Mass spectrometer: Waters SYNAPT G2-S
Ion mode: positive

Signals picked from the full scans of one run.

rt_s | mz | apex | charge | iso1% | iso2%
885 | 132.102 | 9.2e1 | - | - | -
885 | 224.929 | 8.8e1 | - | - | -
886 | 276.906 | 1.4e2 | - | - | -
886 | 171.977 | 1.4e2 | - | - | -
886 | 160.976 | 1.1e2 | - | - | -
886 | 320.899 | 7.6e1 | - | - | -
887 | 152.981 | 2.1e2 | - | - | -
887 | 229.893 | 1.4e2 | - | - | -
887 | 258.897 | 1.4e2 | - | - | -
887 | 176.970 | 1.3e2 | - | - | -
887 | 278.834 | 1.1e2 | - | - | -
887 | 155.154 | 1.0e2 | - | - | -
888 | 217.103 | 1.7e2 | - | - | -
888 | 201.865 | 1.2e2 | - | - | -
888 | 242.920 | 1.2e2 | - | - | -
889 | 133.976 | 9.8e1 | - | - | -
890 | 139.051 | 1.3e2 | - | - | -
892 | 150.969 | 1.2e2 | - | - | -
892 | 268.922 | 8.6e1 | - | - | -
893 | 155.154 | 1.0e2 | - | - | -
893 | 244.868 | 8.9e1 | - | - | -
894 | 178.950 | 1.4e2 | - | - | -
894 | 115.964 | 7.9e1 | - | - | -
894 | 277.125 | 7.9e1 | - | - | -
